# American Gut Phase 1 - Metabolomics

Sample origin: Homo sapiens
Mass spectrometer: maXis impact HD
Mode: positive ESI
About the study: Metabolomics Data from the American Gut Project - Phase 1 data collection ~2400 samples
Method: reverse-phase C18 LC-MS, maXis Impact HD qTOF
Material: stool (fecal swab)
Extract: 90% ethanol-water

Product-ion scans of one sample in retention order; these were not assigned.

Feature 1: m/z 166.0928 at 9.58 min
83.0624[0.04]
84.0458[0.07]
85.0372[0.02]
109.0388[0.02]
123.0725[0.03]
124.0865[1.00]
125.0834[0.16]
139.0872[0.05]
148.0905[0.11]
149.0683[0.04]
150.0619[0.04]

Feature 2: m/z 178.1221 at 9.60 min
118.8724[0.06]
119.0499[0.23]
120.0789[0.10]
133.0775[0.06]
135.0925[0.10]
150.1050[0.11]
163.1094[0.05]
178.1253[1.00]

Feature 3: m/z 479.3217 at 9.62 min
89.0586[0.03]
98.9853[0.21]
124.9340[0.08]
142.9350[0.03]
148.0141[0.03]
161.1208[0.02]
168.0480[0.06]
251.0168[0.04]
269.1497[0.05]
271.2726[0.02]
311.1345[0.04]
312.0015[0.03]
324.2000[0.04]
337.3427[0.02]
344.0441[0.02]
366.0191[0.05]
417.2537[0.03]
418.3584[0.02]
431.3401[0.02]
432.3552[0.05]
476.3056[0.03]
477.2801[0.03]
479.3235[1.00]

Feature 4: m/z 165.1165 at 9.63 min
82.9443[0.10]
83.0600[0.13]
98.0621[0.11]
124.0867[1.00]
125.0742[0.13]
135.0965[0.12]
136.0885[0.23]
146.0939[0.11]
147.0936[0.10]
148.0876[0.28]

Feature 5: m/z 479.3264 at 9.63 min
80.9474[0.04]
82.9447[0.04]
98.9846[0.28]
124.9370[0.10]
165.0519[0.04]
168.0340[0.05]
224.1654[0.05]
241.8620[0.04]
242.2884[0.06]
251.0035[0.05]
283.2231[0.04]
299.1972[0.03]
311.1315[0.04]
313.1642[0.05]
410.7325[0.03]
416.3296[0.04]
419.1151[0.03]
431.3455[0.03]
435.3591[0.05]
436.3125[0.04]
441.2118[0.03]
451.3617[0.03]
454.9888[0.04]
476.2896[0.04]
479.3224[1.00]

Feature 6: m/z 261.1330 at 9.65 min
80.9436[0.08]
82.9455[0.07]
90.9755[0.07]
125.9457[0.10]
147.0097[0.09]
147.1614[0.05]
158.9610[0.08]
171.0853[0.09]
199.0928[0.06]
218.1437[0.07]
245.1429[0.05]
261.1303[1.00]

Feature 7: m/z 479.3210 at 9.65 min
98.9834[0.15]
99.1190[0.06]
114.1342[0.04]
124.9380[0.08]
137.0504[0.03]
213.0350[0.03]
226.9506[0.03]
230.1152[0.03]
242.9643[0.03]
254.2622[0.03]
254.2953[0.06]
259.0254[0.03]
267.1730[0.04]
268.1709[0.02]
304.2357[0.02]
311.1316[0.03]
331.0946[0.02]
336.1850[0.06]
340.9592[0.03]
353.4001[0.03]
408.9683[0.04]
419.2269[0.04]
461.8190[0.04]
476.4170[0.03]
476.9997[0.04]
477.2816[0.04]
477.4203[0.03]
479.3225[1.00]

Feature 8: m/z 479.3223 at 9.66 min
82.9434[0.02]
98.9849[0.18]
116.9911[0.03]
124.9386[0.02]
141.1679[0.03]
142.9459[0.02]
172.9825[0.03]
214.0705[0.03]
217.0231[0.03]
235.1281[0.02]
310.1342[0.02]
311.1093[0.02]
311.1413[0.05]
353.2667[0.02]
368.6516[0.04]
408.3693[0.02]
408.9657[0.02]
411.0261[0.02]
414.0144[0.03]
417.1314[0.02]
435.1687[0.02]
435.3565[0.05]
457.9683[0.02]
475.0242[0.02]
477.2354[0.02]
477.2636[0.03]
477.3170[0.02]
479.3243[1.00]

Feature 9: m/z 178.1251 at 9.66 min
91.0556[0.06]
119.0474[0.05]
136.0890[0.06]
162.0951[0.12]
176.1171[0.04]
178.1226[1.00]

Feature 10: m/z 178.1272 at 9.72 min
79.0534[0.20]
91.0563[0.70]
119.0464[1.00]
138.0698[0.20]
138.1049[0.35]
149.0768[0.28]
162.0285[0.20]

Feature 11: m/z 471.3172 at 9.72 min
91.0535[0.35]
126.0876[0.43]
148.9375[0.35]
162.9031[0.32]
177.1691[0.38]
216.1011[0.42]
252.9704[0.28]
347.9829[0.28]
400.8987[0.28]
400.9987[0.43]
413.2348[0.28]
415.0252[0.52]
427.3164[0.47]
432.9904[0.35]
454.3113[0.38]
468.4029[0.48]
468.4723[0.38]
468.5392[1.00]
469.0240[0.27]
469.3036[0.27]
469.4324[0.37]

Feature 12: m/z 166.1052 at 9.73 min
83.0618[0.07]
84.0441[0.09]
106.0553[0.04]
112.0483[0.03]
120.0793[0.02]
124.0880[1.00]
125.0808[0.15]
138.0607[0.04]
149.0865[0.04]
153.1226[0.03]

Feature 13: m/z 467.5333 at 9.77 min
85.0977[0.72]
90.9762[0.56]
115.0728[0.70]
133.0806[0.60]
184.8899[1.00]
218.0477[0.65]
226.9532[0.60]
230.9825[0.84]
239.1427[1.00]
242.2898[0.60]
243.8729[0.37]
267.1961[0.37]
299.0819[0.58]
301.0837[0.37]
332.8096[0.51]
382.9681[0.47]
400.9603[0.81]
407.1007[0.56]
417.3517[0.93]
428.9804[0.44]
464.2299[0.44]
464.4658[0.37]
465.2607[0.49]
465.3124[0.37]

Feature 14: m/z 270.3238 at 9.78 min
85.0984[0.72]
111.0842[1.00]
111.1188[0.59]
148.0844[0.62]
199.1236[0.59]
213.1118[0.84]
230.1527[0.81]
250.9660[0.75]
268.3004[0.53]

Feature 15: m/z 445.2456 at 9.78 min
182.9676[0.04]
218.9985[0.04]
225.0419[0.05]
232.9931[0.05]
257.0054[0.04]
320.1455[0.04]
341.2007[0.04]
346.3445[0.06]
372.3703[0.06]
379.9751[0.05]
392.2460[0.04]
399.2348[0.12]
400.2397[0.04]
406.0420[0.04]
443.2148[0.04]
443.3329[0.49]
443.3757[0.07]
445.2435[1.00]

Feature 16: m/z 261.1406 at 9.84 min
88.0748[0.56]
90.9772[1.00]
151.1095[0.71]
203.0273[0.60]
225.1550[0.54]
235.9969[0.81]

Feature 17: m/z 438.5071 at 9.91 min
87.0428[0.05]
90.9804[0.03]
98.9839[0.34]
104.0123[0.03]
109.0993[0.03]
116.9957[0.07]
151.0340[0.01]
158.9642[0.02]
204.9871[0.02]
211.0433[0.02]
226.9473[0.02]
227.0877[0.02]
234.0286[0.03]
239.1314[0.02]
264.9290[0.02]
270.8944[0.03]
271.3188[0.02]
310.7614[0.02]
346.8920[0.02]
352.9758[0.02]
365.3759[0.02]
368.7986[0.03]
377.1991[0.02]
377.2749[0.02]
379.2098[0.02]
393.3062[0.01]
436.3958[0.02]
438.5053[1.00]

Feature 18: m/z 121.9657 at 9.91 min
103.9552[0.04]
121.9673[1.00]

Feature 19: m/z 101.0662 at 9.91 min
100.0770[0.11]
101.0715[1.00]
101.1066[0.04]

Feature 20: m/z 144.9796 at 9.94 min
121.9659[1.00]
123.9644[0.02]
131.9612[0.12]
144.9822[0.24]

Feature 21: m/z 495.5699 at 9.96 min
98.9842[0.06]
105.9871[0.04]
158.9599[0.13]
226.9586[0.04]
242.2792[0.04]
243.2877[0.04]
252.8802[0.04]
255.2311[0.04]
256.9913[0.06]
267.1672[0.03]
270.3091[0.05]
270.9670[0.03]
281.8062[0.03]
362.9227[0.06]
367.2357[0.05]
377.2018[0.04]
406.2775[0.06]
437.1989[0.04]
453.3411[0.07]
454.9613[0.03]
457.0672[0.03]
457.3308[0.05]
492.5347[0.04]
493.1709[0.05]
493.4431[0.04]
493.5417[0.05]
493.7371[0.03]
495.5666[1.00]

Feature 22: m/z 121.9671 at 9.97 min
120.0808[0.01]
121.9662[1.00]

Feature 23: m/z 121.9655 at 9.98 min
80.9400[0.02]
91.0524[0.01]
95.0619[0.01]
98.9332[0.01]
121.9657[1.00]

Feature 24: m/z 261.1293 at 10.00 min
90.9773[0.09]
97.0749[0.06]
181.0031[0.04]
189.0948[0.05]
192.0803[0.04]
219.1012[0.05]
261.1288[1.00]

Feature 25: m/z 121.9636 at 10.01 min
103.9556[0.01]
121.9656[1.00]

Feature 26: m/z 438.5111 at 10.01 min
87.0459[0.03]
90.9753[0.04]
98.9837[0.23]
152.9725[0.03]
171.0313[0.03]
177.1561[0.03]
182.0628[0.03]
184.8973[0.03]
186.0276[0.02]
199.9872[0.03]
203.0294[0.03]
203.1202[0.03]
211.0372[0.04]
226.9594[0.02]
233.0256[0.07]
236.9993[0.04]
239.1449[0.03]
270.9847[0.02]
273.0011[0.02]
301.1728[0.02]
319.1854[0.03]
373.2337[0.02]
373.3106[0.02]
377.2271[0.02]
400.2538[0.02]
438.5048[1.00]

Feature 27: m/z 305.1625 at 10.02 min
91.0540[0.27]
104.0119[0.17]
117.0303[0.39]
153.8206[0.44]
169.0320[0.22]
170.0320[0.63]
187.0133[0.23]
190.0210[0.19]
212.2377[0.58]
261.0601[0.18]
264.1257[0.21]
303.1099[0.28]
303.1367[1.00]

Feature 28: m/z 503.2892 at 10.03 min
101.0726[0.25]
124.9321[0.21]
169.0291[0.24]
169.9984[0.20]
190.0225[0.31]
217.0611[0.27]
240.9937[0.28]
253.8753[0.22]
255.0128[0.22]
261.1231[0.31]
273.1258[0.21]
274.9379[0.25]
279.2396[0.25]
322.9724[0.32]
337.1102[0.25]
391.8845[0.30]
411.2707[0.23]
419.9940[0.37]
420.0325[0.22]
423.0022[0.37]
445.2466[0.24]
455.3400[0.23]
458.7854[0.20]
459.1864[0.20]
465.0121[0.25]
501.3443[0.86]
501.3810[1.00]
501.4307[0.22]

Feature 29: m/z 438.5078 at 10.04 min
80.9736[0.49]
90.9811[0.15]
97.1069[0.23]
98.9855[1.00]
100.9916[0.19]
116.9988[0.26]
147.0099[0.20]
148.0039[0.18]
162.9884[0.16]
178.1676[0.21]
195.9695[0.17]
214.2435[0.17]
216.9685[0.22]
226.9454[0.23]
227.1963[0.19]
235.2123[0.27]
243.1216[0.27]
264.9014[0.24]
267.1661[0.21]
293.1337[0.15]
300.9722[0.22]
313.9693[0.18]
371.8176[0.15]
377.2117[0.15]
379.2146[0.17]
421.3627[0.15]
436.5039[0.27]

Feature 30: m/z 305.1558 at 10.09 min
91.0519[0.18]
106.0821[0.06]
132.0049[0.06]
140.0803[0.06]
169.0392[0.14]
170.0287[0.09]
190.0133[0.07]
204.0765[0.07]
212.2402[0.30]
218.9205[0.08]
221.0344[0.07]
239.1277[0.06]
244.1122[0.08]
245.1971[0.05]
258.0144[0.10]
286.9989[0.08]
303.1360[0.15]
305.1575[1.00]

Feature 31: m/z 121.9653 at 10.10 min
83.0583[0.03]
83.0727[0.03]
121.9660[1.00]

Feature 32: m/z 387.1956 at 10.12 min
168.0385[0.06]
233.0300[0.07]
252.9711[0.06]
254.0959[0.07]
299.1423[0.06]
313.1909[0.04]
314.9767[0.05]
320.1543[0.06]
341.1839[0.12]
342.1370[0.07]
371.2303[0.06]
384.9824[0.04]
385.2252[0.04]
385.2903[0.17]
387.1991[1.00]

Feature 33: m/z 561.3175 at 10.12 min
158.9622[0.06]
168.0382[0.05]
187.1424[0.05]
282.2805[0.05]
327.1673[0.07]
327.3347[0.06]
328.9140[0.05]
354.9079[0.13]
390.8862[0.07]
390.9523[0.06]
391.6757[0.05]
392.9037[0.07]
394.9764[0.06]
399.2512[0.05]
406.9062[0.06]
421.0247[0.06]
422.9969[0.09]
441.2589[0.06]
473.2731[0.07]
485.3023[0.07]
505.2933[0.05]
515.2866[0.06]
515.3348[0.10]
519.2739[0.05]
557.5026[0.06]
559.3752[1.00]
559.4666[0.10]
559.5192[0.51]

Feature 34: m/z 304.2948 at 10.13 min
91.0533[0.22]
113.0605[0.26]
123.9116[0.16]
168.0389[0.40]
170.0289[0.23]
179.0161[0.19]
190.0135[0.19]
195.0846[0.25]
212.2423[1.00]
214.9999[0.16]
258.0131[0.23]
302.2371[0.26]
302.3105[0.97]

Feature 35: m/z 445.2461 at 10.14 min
139.8932[0.23]
158.9604[0.22]
185.0671[0.20]
225.0061[0.35]
226.9723[0.48]
242.8550[0.32]
303.0196[0.28]
341.1976[0.17]
365.0295[0.20]
371.2202[0.24]
371.3673[0.26]
375.1038[0.17]
399.2314[0.85]
402.1343[0.24]
425.9749[0.28]
442.3801[0.29]
443.1579[0.17]
443.2961[0.94]
443.3325[1.00]

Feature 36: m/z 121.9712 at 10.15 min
80.9381[1.00]
105.0684[0.33]

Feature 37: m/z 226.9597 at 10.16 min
90.9764[1.00]
91.9796[0.11]
107.9653[0.06]
122.9678[0.10]
158.9622[0.60]
168.1882[0.07]
184.2025[0.05]
185.2104[0.06]
211.0952[0.09]

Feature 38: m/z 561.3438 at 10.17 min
87.9788[0.04]
124.0880[0.04]
126.0649[0.05]
151.1521[0.04]
158.9669[0.05]
200.9511[0.03]
216.9272[0.05]
259.9987[0.03]
270.2323[0.06]
282.2829[0.04]
306.2504[0.04]
309.3140[0.04]
394.9428[0.04]
411.2727[0.04]
422.9481[0.05]
427.2037[0.06]
445.2458[0.08]
458.2863[0.06]
468.9002[0.03]
479.3175[0.07]
520.9811[0.05]
528.8876[0.05]
536.3670[0.05]
541.3755[0.03]
558.4252[0.04]
559.3806[1.00]
559.4482[0.05]
559.5149[0.36]

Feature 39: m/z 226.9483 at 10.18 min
83.0870[0.07]
90.9755[1.00]
97.1027[0.07]
143.0847[0.05]
158.9665[0.50]
167.1774[0.13]
168.1349[0.05]
169.1313[0.08]
184.0229[0.10]
184.2041[0.06]
211.1242[0.04]
213.1227[0.07]

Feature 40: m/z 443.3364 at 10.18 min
165.0894[0.14]
170.9660[0.15]
184.9842[0.12]
226.9478[0.21]
256.2560[0.17]
277.1041[0.27]
305.9857[0.15]
329.0490[0.11]
341.2013[0.16]
376.9478[0.15]
381.2146[0.22]
382.2386[0.12]
399.2311[0.23]
440.5068[0.40]
443.3340[1.00]

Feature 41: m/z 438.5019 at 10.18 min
87.0457[0.08]
90.9758[0.03]
98.9848[0.25]
100.9850[0.06]
101.0671[0.03]
116.9938[0.03]
118.9981[0.05]
152.0056[0.05]
187.0855[0.04]
191.0351[0.06]
211.0460[0.03]
221.1404[0.06]
225.9651[0.04]
227.1954[0.06]
233.0344[0.07]
236.9845[0.04]
239.1537[0.03]
270.3175[0.04]
270.9637[0.04]
301.1402[0.03]
323.9870[0.03]
360.9938[0.05]
379.2231[0.03]
380.2109[0.04]
393.3314[0.03]
438.5017[1.00]

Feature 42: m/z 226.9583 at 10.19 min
83.0864[0.07]
90.9413[0.04]
90.9777[1.00]
97.1028[0.05]
111.1105[0.06]
125.0357[0.07]
147.0152[0.04]
158.9653[0.36]
184.2094[0.05]
184.9378[0.06]

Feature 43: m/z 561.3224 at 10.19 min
90.9777[0.04]
101.0703[0.04]
123.1179[0.05]
124.0867[0.06]
133.0876[0.04]
149.0822[0.05]
151.0069[0.03]
189.0198[0.06]
190.0217[0.03]
207.0780[0.05]
252.2280[0.04]
282.2755[0.06]
296.9214[0.04]
303.8803[0.03]
310.3145[0.04]
312.1455[0.04]
422.9590[0.04]
427.1477[0.05]
436.9383[0.06]
460.8032[0.03]
480.3010[0.04]
486.3433[0.04]
499.3705[0.03]
517.5578[0.04]
558.5428[0.03]
559.2757[0.04]
559.3813[1.00]
559.5204[0.40]

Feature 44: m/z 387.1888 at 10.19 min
87.0433[0.12]
151.9359[0.09]
198.0795[0.16]
216.9162[0.12]
219.0566[0.12]
318.9996[0.19]
319.1468[0.20]
341.1920[0.37]
342.2783[0.20]
343.1634[0.15]
345.2408[0.12]
385.1393[0.13]
385.2577[1.00]
385.2957[0.29]

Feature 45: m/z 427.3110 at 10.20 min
90.9762[1.00]
130.0312[0.55]
158.9690[0.86]
219.1751[0.55]
222.9733[0.43]
226.9397[0.45]
258.9637[0.57]
298.9669[0.67]
305.1310[0.55]
336.9615[0.48]
358.9879[0.90]
359.0269[0.67]
410.9776[0.57]
424.4454[0.45]
425.2104[0.45]

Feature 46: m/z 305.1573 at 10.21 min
82.9458[0.06]
92.0611[0.10]
104.0086[0.05]
122.0172[0.08]
136.1114[0.09]
151.0124[0.05]
162.9870[0.06]
168.0400[0.16]
170.9869[0.06]
186.0292[0.07]
212.2276[0.16]
214.9999[0.06]
222.9774[0.09]
290.1643[0.09]
303.1791[0.07]
305.1569[1.00]

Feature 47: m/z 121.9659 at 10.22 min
114.7210[0.02]
121.9662[1.00]

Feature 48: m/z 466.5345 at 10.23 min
82.9449[0.02]
90.9775[0.02]
98.0959[0.02]
124.0908[0.02]
127.1462[0.02]
147.0157[0.02]
162.9970[0.02]
170.0254[0.02]
191.0184[0.02]
205.0414[0.02]
226.9488[0.02]
233.0162[0.02]
239.1465[0.02]
278.8980[0.02]
331.9276[0.02]
396.9858[0.03]
407.0297[0.02]
407.2433[0.02]
408.2016[0.02]
421.3560[0.02]
423.3458[0.03]
444.9807[0.03]
450.3860[0.02]
455.2439[0.03]
464.3010[0.02]
464.3672[0.02]
464.5237[0.03]
466.5344[1.00]

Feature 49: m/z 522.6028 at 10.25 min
90.9751[0.08]
147.0212[0.06]
158.9633[0.04]
159.1233[0.03]
184.8939[0.03]
216.9260[0.04]
218.9082[0.04]
226.9532[0.04]
255.9965[0.06]
266.9185[0.05]
268.2982[0.04]
271.2858[0.03]
284.2993[0.04]
305.1783[0.05]
311.1434[0.03]
394.1223[0.05]
403.3102[0.06]
446.2521[0.03]
454.9804[0.04]
479.2607[0.06]
479.3255[0.15]
480.3337[0.09]
481.3164[0.04]
483.2937[0.04]
515.2692[0.04]
519.3303[0.04]
520.5773[0.13]
522.5983[1.00]

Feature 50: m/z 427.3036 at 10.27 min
90.9773[0.07]
109.1061[0.08]
190.9032[0.04]
205.1219[0.04]
233.0340[0.03]
260.9883[0.05]
288.9598[0.03]
301.0058[0.04]
304.0445[0.05]
345.2388[0.05]
364.1127[0.06]
365.1480[0.04]
372.6729[0.05]
381.4319[0.04]
408.9826[0.03]
425.3257[0.07]
427.3038[1.00]

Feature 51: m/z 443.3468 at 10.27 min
104.0117[0.20]
107.9675[0.16]
137.0391[0.13]
142.9742[0.11]
253.9821[0.15]
273.1564[0.13]
306.0049[0.28]
333.0498[0.12]
354.2350[0.14]
373.2283[0.11]
377.1843[0.15]
399.2322[0.42]
404.9742[0.14]
405.0529[0.13]
440.2882[0.10]
440.3847[0.12]
440.5005[0.13]
441.2246[0.19]
441.3267[0.38]
441.7779[0.13]
443.3403[1.00]
